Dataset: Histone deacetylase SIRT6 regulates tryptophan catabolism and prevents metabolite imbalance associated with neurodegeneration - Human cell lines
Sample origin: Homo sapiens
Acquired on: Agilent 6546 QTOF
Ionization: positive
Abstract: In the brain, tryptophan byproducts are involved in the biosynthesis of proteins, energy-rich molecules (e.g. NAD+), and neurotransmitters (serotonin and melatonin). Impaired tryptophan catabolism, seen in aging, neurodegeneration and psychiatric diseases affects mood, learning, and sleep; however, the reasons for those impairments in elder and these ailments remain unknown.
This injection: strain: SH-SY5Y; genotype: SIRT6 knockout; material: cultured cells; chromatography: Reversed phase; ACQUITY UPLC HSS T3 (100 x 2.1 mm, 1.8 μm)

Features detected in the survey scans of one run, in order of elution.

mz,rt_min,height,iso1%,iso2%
786.498,6.95,3.2e4,-,-
778.796,6.95,3.2e4,-,-
593.705,6.95,3.0e4,-,-
826.924,6.95,3.0e4,-,-
829.753,6.95,2.9e4,150,-
995.703,6.95,2.9e4,-,-
833.252,6.95,2.9e4,-,-
624.182,6.95,2.8e4,-,-
755.529,6.95,2.7e4,-,-
996.103,6.95,2.7e4,-,-
714.216,6.95,2.7e4,-,-
711.362,6.95,2.6e4,-,-
907.327,6.95,2.4e4,-,-
778.940,6.95,2.3e4,-,-
785.783,6.95,2.0e4,-,-
720.221,6.95,2.0e4,-,-
839.755,6.95,1.9e4,178,-
833.417,6.95,1.9e4,-,-
330.202,6.97,1.4e5,-,-
863.461,6.97,1.1e5,-,-
469.240,6.97,6.4e4,-,-
728.212,6.97,5.4e4,-,-
755.655,6.97,4.1e4,-,-
833.084,6.97,3.5e4,-,-
907.616,6.97,2.9e4,-,-
873.454,6.97,2.9e4,-,-
672.028,6.97,2.8e4,121,-
907.472,6.97,2.7e4,-,-
624.469,6.97,2.4e4,-,-
864.463,6.99,1.4e5,42,55
364.702,6.99,1.2e5,46,-
756.031,6.99,1.1e5,58,-
756.157,6.99,1.1e5,49,-
728.395,6.99,9.7e4,42,-
755.906,6.99,8.8e4,99,-
755.780,6.99,7.2e4,138,-
883.599,6.99,3.9e4,94,-
757.371,6.99,3.6e4,-,-
672.251,6.99,3.4e4,-,-
899.942,6.99,3.2e4,-,-
868.602,6.99,2.9e4,-,-
487.239,6.99,2.7e4,-,-
868.320,6.99,2.7e4,-,-
757.944,6.99,2.4e4,-,-
423.182,6.99,2.1e4,-,-
909.473,6.99,2.0e4,-,-
757.658,7.01,6.3e4,-,-
757.516,7.01,5.0e4,-,-
757.795,7.01,3.6e4,-,-
672.140,7.01,3.3e4,79,-
883.432,7.01,3.2e4,117,-
757.908,7.01,2.7e4,-,-
868.461,7.01,2.6e4,-,-
716.222,7.01,2.4e4,-,-
716.367,7.01,2.1e4,-,-
858.930,7.01,2.0e4,-,-
180.102,7.03,1.4e5,-,-
758.971,7.03,1.0e5,-,-
758.772,7.03,8.6e4,21,-
759.171,7.03,8.0e4,-,-
327.201,7.03,7.3e4,-,-
948.462,7.03,6.5e4,-,-
948.212,7.03,6.1e4,85,-
365.157,7.03,5.4e4,-,-
759.372,7.03,5.1e4,-,-
948.961,7.03,3.4e4,-,-
237.649,7.03,2.9e4,-,-
868.747,7.03,2.7e4,-,-
716.079,7.03,2.5e4,-,-
715.935,7.03,2.4e4,-,-
868.037,7.03,2.4e4,-,-
758.033,7.03,2.4e4,-,-
867.894,7.03,2.2e4,-,-
868.182,7.03,2.2e4,-,-
507.220,7.03,2.0e4,-,-
222.079,7.05,1.6e5,-,-
175.034,7.05,1.4e5,-,-
244.061,7.05,1.3e5,-,-
358.197,7.05,7.3e4,-,-
869.032,7.05,6.4e4,-,-
317.110,7.05,6.1e4,-,-
690.976,7.05,4.8e4,-,-
288.191,7.05,4.2e4,-,-
899.605,7.05,3.8e4,-,-
153.052,7.05,3.1e4,-,-
899.455,7.05,3.0e4,-,-
267.043,7.05,2.7e4,-,-
140.068,7.07,1.5e5,-,-
479.093,7.07,1.1e5,-,-
311.121,7.07,4.7e4,-,-
868.888,7.07,3.9e4,-,-
898.027,7.07,3.2e4,78,-
899.173,7.07,2.9e4,-,-
308.104,7.07,2.6e4,-,-
799.289,7.07,2.1e4,104,-
897.742,7.07,1.9e4,-,-
366.163,7.09,1.5e5,-,-
276.084,7.09,1.2e5,-,-
869.175,7.09,1.2e5,-,-
913.617,7.09,8.8e4,-,-
344.181,7.09,8.4e4,-,-
913.473,7.09,8.3e4,23,-
913.330,7.09,7.7e4,34,-
760.906,7.09,6.0e4,-,-
913.187,7.09,6.0e4,61,-
913.044,7.09,5.2e4,-,-
289.139,7.09,5.2e4,-,-
912.901,7.09,3.5e4,-,-
898.315,7.09,3.5e4,78,-
459.208,7.09,3.4e4,-,-
898.458,7.09,3.2e4,-,-
898.600,7.09,3.2e4,-,-
898.171,7.09,3.0e4,-,-
799.415,7.09,2.8e4,-,-
898.744,7.09,2.8e4,79,-
799.541,7.09,2.7e4,-,-
326.207,7.09,2.5e4,-,-
897.884,7.09,2.4e4,-,-
898.886,7.09,2.4e4,-,-
447.221,7.09,2.2e4,-,-
156.042,7.09,2.2e4,-,-
285.098,7.09,2.1e4,-,-
760.655,7.09,1.9e4,-,-
799.165,7.09,1.9e4,136,-
761.408,7.11,1.4e5,-,-
761.283,7.11,1.3e5,66,-
761.158,7.11,1.1e5,106,-
761.032,7.11,8.9e4,140,-
913.760,7.11,8.2e4,-,-
913.903,7.11,7.1e4,-,-
874.466,7.11,7.1e4,19,-
874.324,7.11,7.1e4,24,-
761.908,7.11,6.2e4,-,-
185.078,7.11,5.1e4,-,-
914.046,7.11,5.1e4,-,-
538.781,7.11,4.8e4,-,-
431.226,7.11,3.8e4,-,-
431.026,7.11,3.0e4,-,-
760.780,7.11,2.9e4,-,-
878.938,7.11,2.6e4,109,-
753.950,7.11,2.4e4,-,-
879.440,7.11,2.1e4,-,-
872.894,7.11,2.1e4,-,-
753.518,7.11,2.0e4,-,-
172.097,7.13,6.4e4,-,-
874.608,7.13,5.6e4,27,-
415.218,7.13,4.5e4,-,-
874.751,7.13,4.4e4,-,-
590.230,7.13,3.8e4,-,-
874.892,7.13,3.5e4,-,-
753.806,7.13,2.9e4,-,-
875.035,7.13,2.9e4,-,-
753.663,7.13,2.7e4,-,-
879.105,7.13,2.7e4,70,-
258.113,7.16,1.1e5,-,-
378.133,7.16,8.8e4,24,-
515.218,7.16,5.2e4,-,-
363.162,7.16,5.2e4,-,-
192.175,7.16,2.7e4,-,-
486.290,7.16,2.3e4,-,-
201.147,7.16,2.1e4,-,-
363.249,7.18,5.7e4,-,-
246.390,7.18,5.3e4,-,-
769.897,7.18,4.9e4,80,-
292.129,7.18,4.3e4,-,-
873.183,7.18,3.9e4,-,-
873.041,7.18,3.1e4,-,-
701.820,7.18,2.9e4,-,-
792.645,7.18,1.9e4,-,-
773.330,7.20,1.3e5,41,-
873.898,7.20,9.5e4,-,-
873.614,7.20,9.4e4,-,-
873.756,7.20,8.8e4,-,-
295.165,7.20,8.1e4,-,-
873.472,7.20,7.9e4,-,-
874.039,7.20,7.8e4,-,-
874.181,7.20,6.8e4,31,-
873.328,7.20,6.5e4,-,-
795.312,7.20,6.0e4,-,-
409.205,7.20,4.6e4,-,-
144.102,7.20,3.5e4,-,-
500.271,7.20,3.4e4,-,-
187.096,7.20,3.2e4,-,-
333.155,7.22,6.5e4,-,-
433.204,7.22,5.6e4,-,-
329.149,7.22,4.9e4,-,-
319.140,7.22,3.6e4,-,-
259.115,7.22,3.6e4,-,-
473.224,7.22,2.5e4,-,-
830.929,7.22,1.9e4,-,-
181.066,7.24,1.0e5,19,-
149.117,7.24,9.1e4,-,-
360.212,7.24,9.1e4,-,-
208.133,7.24,7.6e4,-,-
545.329,7.24,6.0e4,-,-
366.692,7.24,4.9e4,-,-
661.267,7.24,4.5e4,-,-
252.123,7.24,4.1e4,-,-
361.125,7.24,3.6e4,-,-
332.181,7.24,2.3e4,-,-
354.238,7.24,2.1e4,-,-
252.207,7.26,9.7e4,-,-
340.147,7.26,4.0e4,-,-
318.165,7.26,3.5e4,-,-
682.824,7.26,3.5e4,-,-
73.065,7.26,3.0e4,-,-
607.238,7.26,2.2e4,-,-
213.110,7.26,2.2e4,-,-
155.107,7.26,1.9e4,-,-
388.253,7.28,1.2e5,19,-
261.144,7.28,6.2e4,-,-
223.094,7.28,6.0e4,-,-
283.126,7.28,5.7e4,-,-
371.228,7.28,4.8e4,-,-
183.101,7.28,3.6e4,-,-
474.255,7.28,3.6e4,-,-
409.183,7.28,3.0e4,-,-
378.167,7.28,3.0e4,-,-
160.133,7.28,2.9e4,-,-
265.154,7.30,1.4e5,21,-
301.474,7.30,9.8e4,-,-
452.242,7.30,7.5e4,52,-
288.123,7.30,4.7e4,-,-
174.022,7.30,4.0e4,-,-
288.191,7.30,3.6e4,-,-
289.139,7.30,3.0e4,-,-
311.121,7.30,2.4e4,-,-
233.128,7.30,2.4e4,-,-
440.250,7.30,1.9e4,-,-
421.175,7.32,1.3e5,25,-
383.228,7.32,1.2e5,25,-
328.223,7.32,3.7e4,-,-
404.148,7.32,3.5e4,-,-
235.670,7.32,3.1e4,-,-
426.130,7.32,2.6e4,-,-
143.039,7.32,2.6e4,-,-
422.159,7.34,8.4e4,26,-
493.196,7.34,6.3e4,-,-
502.262,7.34,3.6e4,70,-
502.512,7.34,3.3e4,-,-
350.169,7.34,2.4e4,-,-
578.920,7.34,2.3e4,-,-
455.159,7.36,1.4e5,26,-
253.115,7.36,6.3e4,-,-
258.074,7.36,3.3e4,-,-
264.082,7.36,2.6e4,-,-
301.975,7.36,2.5e4,-,-
392.182,7.36,1.9e4,-,-
334.139,7.39,1.5e5,20,-
320.124,7.39,1.4e5,21,-
407.188,7.39,6.2e4,19,-
477.230,7.39,5.4e4,28,-
297.127,7.39,4.1e4,-,-
512.271,7.39,3.5e4,26,-
368.178,7.39,1.9e4,-,-
215.125,7.41,1.5e5,14,-
262.110,7.41,1.1e5,-,-
378.215,7.41,7.9e4,-,-
261.144,7.41,6.7e4,-,-
283.126,7.41,6.6e4,-,-
625.280,7.41,5.5e4,67,-
320.160,7.41,3.1e4,-,-
357.285,7.41,3.0e4,-,-
367.201,7.41,2.9e4,-,-
292.102,7.41,2.7e4,-,-
636.271,7.41,2.0e4,-,-
455.249,7.43,7.9e4,23,-
321.987,7.43,5.9e4,-,-
217.155,7.43,4.3e4,-,-
457.265,7.43,3.5e4,-,-
211.107,7.43,3.3e4,-,-
115.075,7.43,2.5e4,-,-
193.143,7.43,2.1e4,-,-
432.280,7.45,9.4e4,-,-
399.127,7.45,8.4e4,-,-
415.254,7.45,4.5e4,-,-
342.238,7.45,3.7e4,-,-
144.175,7.45,3.2e4,-,-
816.397,7.45,2.6e4,-,-
453.209,7.45,2.1e4,-,-
488.307,7.47,5.4e4,-,-
607.921,7.47,2.3e4,-,-
257.099,7.47,2.0e4,-,-
408.228,7.47,1.8e4,-,-
265.115,7.49,1.6e5,15,100
257.114,7.49,9.2e4,-,-
378.165,7.49,7.1e4,21,-
404.196,7.49,5.8e4,36,-
572.328,7.49,4.3e4,-,-
357.705,7.49,3.2e4,57,-
295.128,7.49,2.7e4,-,-
463.185,7.49,2.5e4,-,-
130.008,7.49,2.5e4,-,-
90.008,7.49,2.2e4,-,-
691.326,7.49,2.1e4,76,-
278.115,7.49,2.1e4,-,-
158.003,7.51,9.9e4,-,-
253.116,7.51,7.2e4,-,-
236.163,7.51,6.4e4,-,-
231.133,7.51,4.9e4,-,-
379.222,7.51,4.4e4,38,-
290.196,7.51,4.3e4,-,-
418.164,7.51,2.3e4,-,-
272.110,7.53,7.1e4,-,-
251.087,7.53,6.6e4,-,-
304.211,7.53,5.0e4,-,-
328.223,7.53,5.0e4,-,-
543.213,7.53,4.2e4,-,-
501.166,7.53,4.1e4,-,-
172.956,7.53,2.8e4,-,-
218.078,7.53,1.9e4,-,-
334.139,7.55,1.5e5,24,-
211.144,7.55,1.3e5,-,-
287.146,7.55,6.4e4,-,-
521.256,7.55,5.2e4,32,-
366.165,7.55,3.4e4,-,-
451.214,7.57,6.1e4,23,-
514.229,7.57,5.4e4,-,-
444.736,7.57,5.3e4,61,-
502.322,7.57,4.7e4,-,-
282.191,7.57,4.5e4,-,-
888.466,7.57,4.3e4,-,-
178.086,7.57,3.8e4,-,-
202.047,7.59,1.2e5,15,-
476.306,7.59,8.0e4,-,-
161.034,7.59,6.2e4,-,-
558.276,7.59,5.0e4,29,-
329.149,7.59,4.0e4,-,-
105.033,7.59,3.8e4,-,-
443.249,7.59,3.4e4,31,-
459.279,7.59,3.2e4,-,-
483.235,7.59,2.9e4,-,-
224.029,7.59,2.6e4,-,-
303.141,7.59,1.9e4,-,-
497.233,7.59,1.9e4,-,-
601.333,7.62,6.3e4,34,-
690.976,7.62,5.4e4,23,-
455.159,7.62,4.8e4,-,-
153.052,7.62,3.7e4,-,-
289.162,7.62,3.4e4,-,-
267.042,7.62,3.2e4,-,-
191.008,7.62,2.5e4,-,-
242.060,7.62,2.5e4,-,-
327.078,7.62,2.4e4,-,-
417.214,7.62,2.3e4,-,-
251.125,7.62,2.0e4,-,-
368.677,7.64,1.4e5,40,-
284.110,7.64,1.3e5,-,-
297.087,7.64,6.2e4,-,-
262.128,7.64,5.4e4,-,-
275.106,7.64,4.0e4,-,-
736.347,7.64,2.3e4,-,-
330.238,7.64,2.0e4,-,-
279.170,7.66,1.6e5,18,-
379.069,7.66,4.6e4,-,-
403.188,7.66,3.2e4,-,-
442.265,7.66,2.7e4,30,-
255.156,7.66,2.6e4,-,-
797.712,7.66,2.5e4,121,-
500.271,7.66,2.2e4,-,-
518.227,7.66,2.0e4,-,-
111.117,7.68,7.4e4,-,-
565.282,7.68,5.5e4,-,-
129.127,7.68,3.0e4,-,-
768.701,7.68,2.4e4,100,-
465.193,7.68,2.3e4,-,-
74.033,7.68,2.2e4,-,-
304.165,7.68,2.1e4,-,-
206.055,7.68,1.9e4,-,-
258.170,7.70,8.6e4,15,-
367.669,7.70,7.2e4,41,-
385.244,7.70,6.2e4,-,-
160.097,7.70,5.9e4,-,-
446.260,7.70,5.7e4,-,-
495.241,7.70,4.3e4,-,-
118.094,7.70,4.0e4,-,-
297.127,7.70,3.1e4,-,-
554.317,7.70,2.9e4,27,-
553.636,7.70,2.3e4,-,-
595.792,7.70,2.2e4,-,-
302.150,7.72,1.1e5,22,-
267.131,7.72,7.2e4,-,-
260.131,7.72,5.8e4,-,-
520.332,7.72,5.6e4,-,-
245.149,7.72,3.3e4,-,-
601.810,7.72,3.1e4,-,-
110.020,7.72,2.4e4,-,-
933.467,7.72,2.3e4,51,-
437.201,7.72,1.9e4,-,-
203.139,7.74,1.5e5,-,-
425.275,7.74,4.2e4,23,-
302.196,7.74,3.6e4,-,-
320.217,7.74,3.1e4,-,-
933.290,7.74,2.4e4,49,-
189.082,7.74,1.9e4,-,-
274.108,7.76,1.4e5,22,-
229.104,7.76,1.3e5,-,-
991.745,7.76,3.1e4,-,-
287.000,7.76,2.4e4,-,-
481.211,7.78,9.7e4,28,-
